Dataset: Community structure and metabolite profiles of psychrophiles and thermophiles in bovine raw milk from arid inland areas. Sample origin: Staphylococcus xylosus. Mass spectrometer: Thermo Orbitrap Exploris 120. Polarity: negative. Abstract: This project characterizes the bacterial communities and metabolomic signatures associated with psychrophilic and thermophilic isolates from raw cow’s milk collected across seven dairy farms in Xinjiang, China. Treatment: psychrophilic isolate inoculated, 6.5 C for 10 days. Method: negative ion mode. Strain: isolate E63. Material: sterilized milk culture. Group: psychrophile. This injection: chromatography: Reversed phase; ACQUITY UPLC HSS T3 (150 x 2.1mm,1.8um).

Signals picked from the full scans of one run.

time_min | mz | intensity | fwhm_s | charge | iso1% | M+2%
0.68 | 225.0083 | 1.3e4 | 2 | - | - | -
0.68 | 425.0400 | 2.9e4 | 2 | - | - | -
0.68 | 203.0929 | 1.6e4 | 4 | - | - | -
0.68 | 202.9152 | 1.6e4 | 2 | - | - | -
0.68 | 180.0307 | 1.4e4 | 4 | - | - | -
0.68 | 201.0772 | 1.3e4 | 5 | - | - | -
0.69 | 273.8917 | 1.8e5 | 28 | - | - | -
0.69 | 288.9502 | 3.7e4 | 7 | - | - | -
0.69 | 214.9497 | 2.7e4 | 17 | - | - | -
0.69 | 351.8703 | 2.9e4 | 6 | - | - | -
0.69 | 490.9016 | 1.4e4 | 5 | - | - | -
0.69 | 369.8713 | 1.4e4 | 2 | - | - | -
0.70 | 145.0509 | 9.3e4 | 35 | - | - | -
0.70 | 173.0822 | 3.4e4 | 4 | - | - | -
0.70 | 471.8920 | 1.7e4 | 21 | - | - | -
0.70 | 271.8971 | 1.6e4 | 2 | - | - | -
0.70 | 313.9314 | 1.5e4 | 2 | - | - | -
0.70 | 489.9025 | 1.4e4 | 3 | - | - | -
0.70 | 132.0303 | 6.0e4 | 1 | - | - | -
0.71 | 297.0835 | 3.2e4 | 3 | - | - | -
0.71 | 181.0146 | 3.1e4 | 5 | - | - | -
0.71 | 492.9021 | 1.8e4 | 9 | - | - | -
0.71 | 121.0298 | 3.9e4 | 12 | - | - | -
0.71 | 474.8913 | 2.3e4 | 12 | - | - | -
0.71 | 317.0554 | 2.1e4 | 2 | - | - | -
0.72 | 286.9125 | 1.5e5 | 2 | - | - | -
0.72 | 231.9560 | 2.9e4 | 2 | - | - | -
0.72 | 349.0067 | 2.6e4 | 2 | - | - | -
0.72 | 115.0040 | 2.5e4 | 7 | - | - | -
0.72 | 287.9122 | 2.3e4 | 2 | - | - | -
0.72 | 255.8227 | 1.8e5 | 1 | - | - | -
0.72 | 257.8197 | 1.7e5 | 1 | - | - | -
0.72 | 209.9346 | 1.1e5 | 2 | 1 | 11 | 53
0.72 | 259.8167 | 5.8e4 | 1 | - | - | -
0.72 | 394.9128 | 4.8e4 | 4 | - | - | -
0.72 | 238.9128 | 4.1e4 | 1 | - | - | -
0.72 | 412.9238 | 3.4e4 | 7 | - | - | -
0.72 | 503.1294 | 3.2e4 | 3 | - | - | -
0.72 | 429.1259 | 2.0e4 | 3 | - | - | -
0.72 | 289.9083 | 1.7e4 | 1 | - | - | -
0.72 | 291.8578 | 1.5e4 | 1 | - | - | -
0.72 | 352.8992 | 1.5e4 | 2 | - | - | -
0.73 | 290.9042 | 1.4e5 | 1 | - | - | -
0.73 | 212.9278 | 1.3e5 | 2 | - | - | -
0.73 | 236.9165 | 1.2e5 | 1 | - | - | -
0.73 | 288.9089 | 1.1e5 | 2 | - | - | -
0.73 | 177.9034 | 1.0e5 | 2 | - | - | -
0.73 | 421.0664 | 8.6e4 | 3 | 1 | 13 | -
0.73 | 197.0226 | 7.9e4 | 2 | - | - | -
0.73 | 281.0884 | 7.7e4 | 2 | - | - | -
0.73 | 153.0197 | 6.1e4 | 3 | - | - | -
0.73 | 292.9008 | 5.5e4 | 1 | - | - | -
0.73 | 167.8346 | 5.3e4 | 2 | - | - | -
0.73 | 176.9497 | 4.6e4 | 2 | - | - | -
0.73 | 234.9209 | 4.3e4 | 1 | - | - | -
0.73 | 267.0728 | 3.7e4 | 3 | - | - | -
0.73 | 254.9391 | 3.2e4 | 1 | - | - | -
0.73 | 316.9721 | 2.8e4 | 2 | - | - | -
0.73 | 254.9272 | 2.5e4 | 1 | - | - | -
0.73 | 366.8856 | 2.4e4 | 1 | - | - | -
0.73 | 291.9039 | 2.4e4 | 1 | - | - | -
0.73 | 358.8981 | 2.2e4 | 1 | - | - | -
0.73 | 318.9364 | 2.0e4 | 7 | - | - | -
0.73 | 410.9240 | 1.8e4 | 3 | - | - | -
0.73 | 130.9577 | 1.8e4 | 1 | - | - | -
0.73 | 160.8422 | 1.6e4 | 2 | - | - | -
0.73 | 368.9184 | 1.5e4 | 2 | - | - | -
0.73 | 277.9319 | 1.5e4 | 2 | - | - | -
0.73 | 156.8953 | 1.5e4 | 5 | - | - | -
0.73 | 245.0436 | 1.5e4 | 2 | - | - | -
0.73 | 213.8801 | 1.8e5 | 2 | - | - | -
0.73 | 165.8377 | 1.7e5 | 2 | - | - | -
0.73 | 163.8407 | 1.5e5 | 2 | - | - | -
0.73 | 166.8359 | 1.4e5 | 1 | - | - | -
0.73 | 198.9546 | 1.3e5 | 2 | - | - | -
0.73 | 252.9421 | 1.2e5 | 1 | - | - | -
0.73 | 238.0838 | 1.1e5 | 2 | - | - | -
0.73 | 312.9090 | 9.4e4 | 2 | 1 | 23 | 45
0.73 | 213.0047 | 8.9e4 | 1 | - | - | -
0.73 | 212.1044 | 8.3e4 | 2 | 1 | 14 | -
0.73 | 180.8600 | 7.7e4 | 1 | - | - | -
0.73 | 215.8772 | 7.2e4 | 2 | - | - | -
0.73 | 144.0306 | 6.8e4 | 1 | - | - | -
0.73 | 396.9136 | 6.7e4 | 3 | - | - | -
0.73 | 256.8367 | 6.4e4 | 1 | - | - | -
0.73 | 312.8568 | 6.4e4 | 2 | - | - | -
0.73 | 174.8612 | 6.1e4 | 1 | - | - | -
0.73 | 252.8387 | 5.9e4 | 1 | - | - | -
0.73 | 276.9323 | 5.8e4 | 2 | - | - | -
0.73 | 255.8377 | 5.7e4 | 1 | - | - | -
0.73 | 215.0332 | 5.5e4 | 1 | - | - | -
0.73 | 309.8566 | 5.3e4 | 6 | - | - | -
0.73 | 393.9141 | 5.3e4 | 4 | - | - | -
0.73 | 414.9243 | 5.2e4 | 3 | - | - | -
0.73 | 329.9233 | 5.0e4 | 1 | - | - | -
0.73 | 310.8555 | 5.0e4 | 6 | - | - | -
0.73 | 254.8366 | 4.8e4 | 1 | - | - | -
0.73 | 300.9997 | 4.7e4 | 2 | - | - | -
0.73 | 146.8671 | 4.7e4 | 1 | - | - | -
0.73 | 168.8325 | 4.7e4 | 1 | - | - | -
